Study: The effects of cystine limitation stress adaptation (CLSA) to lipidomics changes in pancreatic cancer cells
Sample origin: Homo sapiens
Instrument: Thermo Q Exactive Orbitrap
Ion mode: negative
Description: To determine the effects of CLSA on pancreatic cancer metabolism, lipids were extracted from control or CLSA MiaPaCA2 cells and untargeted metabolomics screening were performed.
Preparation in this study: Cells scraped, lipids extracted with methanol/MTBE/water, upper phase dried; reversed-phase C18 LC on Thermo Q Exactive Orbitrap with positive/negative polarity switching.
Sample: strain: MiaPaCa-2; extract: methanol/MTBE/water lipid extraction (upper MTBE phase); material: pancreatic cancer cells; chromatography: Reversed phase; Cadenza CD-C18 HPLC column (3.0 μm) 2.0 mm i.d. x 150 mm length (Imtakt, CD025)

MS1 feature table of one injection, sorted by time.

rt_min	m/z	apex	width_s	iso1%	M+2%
8.13	305.0235	1.0e5	15	-	-
8.13	247.1190	7.3e4	34	-	-
8.13	419.2294	6.9e4	30	-	-
8.13	152.0363	6.7e4	30	-	-
8.13	419.0332	6.7e4	23	-	-
8.15	510.2201	1.0e5	51	-	-
8.15	381.1327	8.5e4	54	-	-
8.15	255.1969	8.5e4	55	-	-
8.15	437.0239	8.3e4	14	-	-
8.15	595.2985	7.7e4	65	-	-
8.15	450.1986	6.5e4	20	-	-
8.15	561.2568	6.2e4	45	-	-
8.15	424.1466	6.0e4	57	-	-
8.20	337.0298	1.0e5	48	-	-
8.20	533.2238	8.2e4	132	-	-
8.20	255.0266	7.2e4	67	-	-
8.20	549.1644	6.3e4	26	-	-
8.20	212.9799	5.9e4	24	-	-
8.23	212.9998	1.2e5	18	-	-
8.23	331.1767	8.7e4	16	-	-
8.23	243.1968	7.9e4	16	-	-
8.23	173.9269	6.4e4	21	-	-
8.23	261.0617	5.6e4	29	-	-
8.28	418.2817	2.4e5	27	24	-
8.28	362.1545	8.5e4	26	-	-
8.28	519.2086	7.8e4	18	-	-
8.28	341.1246	6.9e4	31	-	-
8.28	323.0907	5.8e4	19	-	-
8.28	254.9393	5.8e4	38	-	-
8.28	357.1924	5.8e4	47	-	-
8.31	189.9219	1.1e5	26	-	-
8.31	271.1553	7.7e4	48	-	-
8.31	289.1659	6.9e4	40	-	-
8.35	548.2970	1.4e5	20	-	-
8.35	506.3256	1.1e5	21	-	-
8.35	429.2835	7.8e4	9	-	-
8.35	464.2231	6.6e4	32	-	-
8.35	381.1772	6.3e4	13	-	-
8.35	297.0985	6.0e4	15	-	-
8.39	176.8441	7.3e4	35	-	-
8.39	293.1761	6.2e4	19	-	-
8.43	427.3072	2.4e5	19	31	-
8.43	494.2250	8.8e4	25	-	-
8.43	213.0161	6.8e4	37	-	-
8.43	241.1814	6.4e4	19	-	-
8.43	461.1661	6.0e4	19	-	-
8.43	415.1233	5.9e4	58	-	-
8.43	300.1175	5.7e4	15	-	-
8.47	178.9786	1.8e5	198	-	-
8.47	346.1596	7.6e4	13	-	-
8.47	470.1887	7.3e4	32	-	-
8.47	299.9195	7.0e4	15	-	-
8.47	257.0058	6.7e4	52	-	-
8.47	551.2343	6.1e4	43	-	-
8.47	258.1065	6.0e4	16	-	-
8.50	457.3179	2.8e5	23	29	-
8.50	396.1518	9.4e4	41	-	-
8.50	459.2243	7.9e4	23	-	-
8.50	487.2189	7.4e4	19	-	-
8.50	190.0154	6.8e4	17	-	-
8.50	565.2881	6.0e4	15	-	-
8.50	248.0859	6.0e4	37	-	-
8.53	373.0111	1.2e5	32	-	-
8.53	385.1122	1.0e5	20	-	-
8.53	427.2862	9.5e4	16	-	-
8.53	511.2599	7.2e4	16	-	-
8.53	211.1347	6.4e4	20	-	-
8.53	153.0567	6.1e4	20	-	-
8.53	322.1148	5.8e4	23	-	-
8.55	386.1410	2.6e5	19	-	-
8.55	241.2178	2.0e5	17	-	-
8.55	287.2231	1.3e5	19	-	-
8.55	459.1877	1.0e5	27	-	-
8.55	428.2892	6.0e4	8	-	-
8.55	211.0618	5.6e4	24	-	-
8.59	355.2648	1.1e5	20	-	-
8.59	429.1771	7.9e4	23	-	-
8.59	376.1705	6.9e4	27	-	-
8.59	423.0082	6.2e4	36	-	-
8.59	191.0146	6.2e4	20	-	-
8.59	451.2193	5.9e4	36	-	-
8.63	477.2863	1.3e5	20	-	-
8.63	627.4139	9.4e4	18	-	-
8.63	450.1623	7.1e4	52	-	-
8.63	202.0810	6.4e4	36	-	-
8.63	538.2534	5.8e4	12	-	-
8.63	455.0142	5.6e4	36	-	-
8.67	349.2423	2.5e5	20	-	-
8.70	216.0136	6.6e4	52	-	-
8.76	144.0676	7.8e4	37	-	-
8.76	350.2456	6.6e4	9	-	-
8.79	327.2545	1.1e5	34	-	-
8.85	507.2082	6.9e4	20	-	-
8.85	172.0989	6.1e4	104	-	-
8.92	678.4397	1.1e5	14	-	-
8.96	551.2708	8.0e4	16	-	-
9.00	232.9449	6.2e4	32	-	-
9.03	445.1718	8.2e4	64	-	-
9.06	258.0385	6.7e4	34	-	-
9.09	471.3332	1.9e5	25	38	-
9.09	653.4294	6.4e4	26	-	-
9.09	620.3578	5.7e4	14	-	-
9.12	299.2595	3.2e5	18	19	-
9.12	420.1517	8.1e4	51	-	-
9.12	505.1917	6.4e4	23	-	-
9.12	191.9471	5.8e4	28	-	-
9.12	348.1301	5.8e4	22	-	-
9.12	230.0287	5.6e4	27	-	-
9.16	501.1967	7.1e4	33	-	-
9.16	429.1770	6.7e4	21	-	-
9.20	437.0235	7.4e4	17	-	-
9.23	459.1494	8.8e4	40	-	-
9.23	521.2241	7.9e4	20	-	-
9.23	591.2669	6.7e4	18	-	-
9.23	241.9967	6.3e4	37	-	-
9.23	402.0072	5.6e4	69	-	-
9.28	230.9562	1.5e5	87	-	-
9.28	259.1551	5.8e4	30	-	-
9.39	159.9765	1.7e5	25	-	-
9.39	257.0058	6.2e4	42	-	-
9.43	485.3490	1.4e5	20	41	-
9.43	145.9246	8.7e4	30	-	-
9.43	447.1497	6.3e4	46	-	-
9.43	561.2195	6.1e4	49	-	-
9.45	946.3569	1.1e5	21	58	-
9.45	403.1233	6.2e4	14	-	-
9.45	162.0206	6.1e4	53	-	-
9.50	397.2965	7.7e4	14	-	-
9.50	967.1679	7.3e4	11	-	-
9.50	186.1143	5.9e4	74	-	-
9.54	144.9244	6.6e5	25	-	-
9.54	299.9194	1.6e5	14	-	-
9.54	232.9315	1.2e5	10	-	-
9.54	187.9426	1.0e5	40	-	-
9.54	343.1767	7.0e4	32	-	-
9.54	159.0307	5.6e4	25	-	-
9.58	468.1727	6.4e4	23	-	-
9.58	472.8827	6.2e4	108	-	-
9.63	415.1231	5.8e4	63	-	-
9.66	692.4551	4.3e5	16	37	-
9.66	641.4297	1.8e5	18	46	-
9.66	151.0410	6.6e4	54	-	-
9.69	149.0253	7.2e4	90	-	-
9.69	451.0395	7.0e4	37	-	-
9.69	371.0965	5.9e4	76	-	-
9.73	554.3845	3.2e5	17	35	-
9.73	326.9041	8.2e4	18	-	-
9.73	276.0349	7.5e4	54	-	-
9.73	415.3072	6.3e4	9	-	-
9.73	423.3122	5.7e4	9	-	-
9.73	399.1663	5.7e4	43	-	-
9.76	501.3141	7.7e4	22	-	-
9.76	186.0860	6.6e4	30	-	-
9.76	469.0300	6.1e4	53	-	-
9.76	351.0089	6.1e4	97	-	-
9.76	449.1669	6.1e4	24	-	-
9.80	299.9195	1.4e5	22	-	-
9.80	207.9318	1.1e5	8	-	-
9.80	396.1517	1.0e5	22	-	-
9.80	233.9308	9.2e4	27	-	-
9.80	256.9554	7.3e4	9	-	-
9.80	532.3022	7.1e4	14	-	-
9.80	424.1831	6.5e4	18	-	-
9.80	269.1395	6.3e4	22	-	-
9.80	379.0610	6.1e4	26	-	-
9.84	190.9292	5.9e5	15	-	-
9.84	146.9396	1.5e5	20	-	-
9.84	260.9164	9.2e4	68	-	-
9.84	348.1302	5.7e4	22	-	-
9.87	258.9161	1.1e5	22	-	-
9.87	194.9249	1.1e5	21	-	-
9.87	150.0028	8.6e4	47	-	-
9.87	368.3175	7.7e4	12	-	-
9.95	144.9244	4.3e5	21	-	-
9.95	331.2647	1.2e5	13	-	-
9.95	197.9639	7.2e4	104	-	-
9.95	531.2072	7.0e4	28	-	-
9.99	561.3597	2.3e5	16	40	-
9.99	578.3497	2.2e5	18	-	-
9.99	667.4450	1.4e5	21	51	-
9.99	400.1567	1.0e5	21	-	-
9.99	511.2398	6.1e4	17	-	-
10.03	604.3650	2.8e5	17	52	-
10.03	435.2792	1.1e5	28	-	-
10.03	271.1553	5.8e4	25	-	-
10.06	587.3752	3.3e5	15	47	-
10.06	511.3642	1.3e5	17	-	-
10.06	577.3466	1.1e5	15	-	-
10.06	423.2792	1.1e5	12	-	-
10.06	655.3633	7.0e4	9	-	-
10.06	265.9508	6.5e4	24	-	-
10.10	341.2702	1.3e5	14	-	-
10.10	545.2231	7.7e4	43	-	-
10.10	212.9998	7.0e4	34	-	-
10.10	387.2758	5.8e4	12	-	-
10.19	299.2595	2.8e5	18	23	-
10.19	461.1665	6.8e4	42	-	-
10.19	328.9041	6.5e4	27	-	-
10.23	401.1073	1.0e5	51	-	-
10.23	387.0267	8.1e4	26	-	-
